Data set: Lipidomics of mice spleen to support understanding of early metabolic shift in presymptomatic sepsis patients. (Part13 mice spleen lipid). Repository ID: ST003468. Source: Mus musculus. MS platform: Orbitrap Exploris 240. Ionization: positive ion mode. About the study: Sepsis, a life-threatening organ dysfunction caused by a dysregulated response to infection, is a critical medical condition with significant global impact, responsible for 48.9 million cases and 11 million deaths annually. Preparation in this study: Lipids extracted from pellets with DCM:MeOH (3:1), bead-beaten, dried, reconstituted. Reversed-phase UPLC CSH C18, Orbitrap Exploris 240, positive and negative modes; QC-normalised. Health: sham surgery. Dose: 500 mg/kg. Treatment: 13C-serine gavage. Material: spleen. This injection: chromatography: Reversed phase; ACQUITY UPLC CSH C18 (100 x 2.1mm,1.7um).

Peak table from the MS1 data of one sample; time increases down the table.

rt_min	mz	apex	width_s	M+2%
13.84	1083.186	3.4e5	4	-
13.84	554.176	3.3e5	13	-
13.84	1306.252	3.2e5	3	-
13.84	640.587	3.1e5	10	-
13.84	512.415	2.9e5	14	-
13.84	1097.218	2.8e5	3	-
13.84	476.307	2.7e5	5	-
13.84	614.484	2.5e5	8	-
13.84	274.274	2.4e5	7	-
13.86	848.639	1.3e6	3	-
13.86	1158.362	9.0e5	5	95
13.86	1262.193	7.0e5	7	-
13.86	1043.236	6.6e5	3	-
13.86	638.572	5.7e5	9	-
13.86	1326.317	5.1e5	7	-
13.86	837.681	4.9e5	4	-
13.86	1202.226	4.5e5	5	-
13.86	869.754	4.3e5	3	-
13.86	1217.238	3.7e5	7	-
13.86	1192.237	3.1e5	14	-
13.86	1247.285	2.8e5	3	-
13.86	855.739	2.4e5	3	-
13.87	1268.264	1.9e6	5	-
13.87	1270.262	1.3e6	6	39
13.87	789.684	1.2e6	5	-
13.87	766.656	5.5e5	3	-
13.87	643.528	4.7e5	4	-
13.87	950.802	3.0e5	3	-
13.88	1069.240	1.5e6	3	-
13.88	1444.381	1.5e6	4	-
13.88	1068.240	1.2e6	3	-
13.88	1322.326	5.6e5	5	-
13.88	822.622	4.8e5	3	-
13.88	1289.268	3.7e5	14	-
13.89	699.256	2.7e6	4	32
13.89	1054.221	2.3e6	3	85
13.89	1052.209	1.1e6	3	-
13.89	1325.320	6.6e5	7	-
13.89	756.635	3.0e5	5	-
13.89	432.281	2.7e5	14	-
13.90	684.569	1.6e6	3	-
13.90	1210.274	6.8e5	3	-
13.90	1356.255	6.7e5	3	-
13.90	1333.222	5.3e5	4	-
13.90	368.425	3.6e5	14	-
13.91	1285.274	1.5e6	23	-
13.91	1147.127	9.3e5	2	-
13.91	1341.335	9.1e5	10	-
13.91	620.599	8.2e5	3	-
13.92	1103.318	2.2e6	3	-
13.93	1185.308	3.2e6	3	-
13.93	299.062	2.5e6	6	-
13.93	268.978	2.1e6	5	-
13.93	1205.325	1.6e6	4	-
13.93	1088.322	1.5e6	3	-
13.93	305.342	1.1e6	3	-
13.93	1370.363	9.6e5	5	-
13.93	225.043	9.2e5	4	-
13.93	1119.329	9.0e5	3	-
13.93	526.432	7.9e5	6	-
13.93	765.577	7.4e5	10	-
13.94	203.086	3.3e6	4	-
13.94	359.028	3.1e6	5	-
13.94	355.070	2.7e6	5	-
13.94	1368.261	2.6e6	4	61
13.94	1206.321	2.5e6	3	-
13.94	1310.196	2.3e6	4	-
13.94	285.010	1.8e6	4	-
13.94	1366.260	1.8e6	5	-
13.94	305.591	1.2e6	3	-
13.94	305.092	1.1e6	3	-
13.94	429.089	1.1e6	5	-
13.94	1234.357	1.1e6	4	-
13.94	1086.324	9.0e5	3	-
13.94	305.841	8.7e5	3	-
13.95	1162.283	2.0e6	5	87
13.95	1141.209	1.5e6	5	-
13.95	1388.287	1.1e6	6	-
13.95	308.026	9.2e5	5	-
13.95	1157.182	7.8e5	5	-
13.95	1156.181	6.8e5	5	-
13.95	227.452	6.7e5	6	-
13.96	966.252	7.6e5	3	-
13.97	1082.375	2.7e6	3	96
13.97	982.296	2.2e6	3	80
13.97	998.288	1.7e6	4	-
13.97	1278.223	1.5e6	3	107
13.97	964.248	1.3e6	2	-
13.97	1299.235	1.2e6	3	-
13.97	1081.363	1.1e6	3	-
13.97	1067.349	7.2e5	3	-
13.97	565.567	7.1e5	3	-
13.97	1031.192	5.5e5	3	-
13.97	1280.319	4.7e5	7	-
13.99	1442.257	2.6e6	9	-
13.99	936.306	1.9e6	3	-
13.99	999.290	1.9e6	4	54
13.99	937.307	1.8e6	3	56
13.99	1286.272	1.5e6	33	50
13.99	1392.191	1.3e6	12	-
13.99	828.650	1.3e6	4	-
13.99	1264.207	1.2e6	3	-
13.99	1284.273	1.1e6	16	-
13.99	723.532	9.8e5	16	-
13.99	1340.336	8.4e5	13	-
13.99	1343.336	6.2e5	8	-
14.00	1113.340	3.2e6	3	78
14.00	564.644	2.9e6	4	-
14.00	1112.338	2.8e6	3	-
14.00	1324.322	2.8e6	6	-
14.00	709.514	1.0e6	34	-
14.00	1250.226	8.8e5	4	89
14.00	1414.220	5.3e5	4	-
14.00	239.149	4.2e5	5	-
14.00	698.256	3.9e5	10	-
14.01	1326.320	1.3e6	14	-
14.01	1160.363	5.3e5	3	-
14.01	1158.366	3.4e5	6	-
14.02	802.668	1.1e6	6	-
14.02	744.242	9.8e5	3	66
14.02	967.317	7.7e5	4	-
14.02	966.318	7.6e5	4	-
14.02	1281.311	5.6e5	5	-
14.02	808.623	5.4e5	4	-
14.02	1254.221	4.8e5	3	-
14.02	1159.366	4.4e5	3	-
14.02	224.128	3.5e5	10	-
14.02	758.223	3.1e5	11	-
14.03	1140.733	1.8e6	3	37
14.03	1096.218	1.7e6	4	53
14.03	1095.217	1.6e6	5	-
14.03	776.653	1.3e6	5	-
14.03	1197.140	1.2e6	5	-
14.03	1079.236	1.2e6	4	-
14.03	1178.383	7.2e5	3	-
14.03	1177.036	6.2e5	3	-
14.03	1067.645	6.0e5	3	-
14.03	1178.350	5.5e5	3	-
14.03	950.200	4.6e5	3	-
14.03	1217.236	4.6e5	3	-
14.03	1246.284	4.6e5	3	-
14.03	1248.285	4.2e5	3	-
14.03	776.234	4.1e5	4	-
14.03	969.316	3.9e5	3	-
14.03	1345.240	3.5e5	10	-
14.03	226.952	3.0e5	6	-
14.03	1186.161	2.4e5	5	-
14.04	1102.318	2.2e6	5	91
14.04	1116.337	2.1e6	7	84
14.04	1080.240	2.0e6	4	53
14.04	1135.347	1.6e6	5	20
14.04	1202.226	1.3e6	3	-
14.04	1039.250	7.6e5	3	76
14.04	1371.364	6.2e5	6	-
14.04	951.198	5.0e5	3	-
14.04	876.268	2.9e5	7	-
14.04	295.956	2.5e5	10	-
14.04	1191.237	2.4e5	5	-
14.05	593.598	1.4e6	5	-
14.05	1161.184	1.2e6	4	46
14.05	666.687	1.1e6	5	-
14.05	1159.184	8.4e5	5	-
14.05	638.656	6.6e5	33	-
14.05	1251.293	3.0e5	5	-
14.05	1447.159	2.7e5	6	-
14.06	701.409	5.5e5	12	-
14.06	828.684	5.0e5	6	-
14.06	710.518	2.8e5	8	-
14.06	220.935	2.8e5	8	-
14.07	967.227	2.5e6	4	49
14.07	966.226	2.3e6	3	-
14.07	1228.299	7.9e5	3	-
14.07	1282.379	5.4e5	3	-
14.07	438.379	3.2e5	12	-
14.07	614.484	2.4e5	7	-
14.08	878.699	7.5e5	5	-
14.08	1026.284	2.8e5	3	-
14.09	653.548	5.0e5	3	-
14.09	666.641	3.9e5	3	-
14.09	628.196	2.5e5	9	-
14.10	1156.184	6.1e5	5	-
14.10	852.686	5.3e5	7	-
14.10	884.714	5.1e5	3	-
14.10	648.593	5.0e5	3	-
14.10	1155.183	4.9e5	5	-
14.10	833.606	4.4e5	5	-
14.10	1299.346	4.0e5	4	-
14.10	631.566	3.8e5	3	-
14.10	810.638	3.0e5	3	-
14.10	1373.269	2.6e5	6	-
14.12	1190.313	2.6e6	5	103
14.12	1251.226	1.5e6	5	84
14.12	1142.266	1.2e6	5	-
14.12	1137.172	1.2e6	4	73
14.12	1354.253	1.1e6	5	-
14.12	1250.223	1.0e6	7	-
14.12	634.614	1.0e6	4	-
14.12	983.253	9.4e5	3	55
14.12	1357.251	8.7e5	8	-
14.12	1141.215	8.5e5	5	-
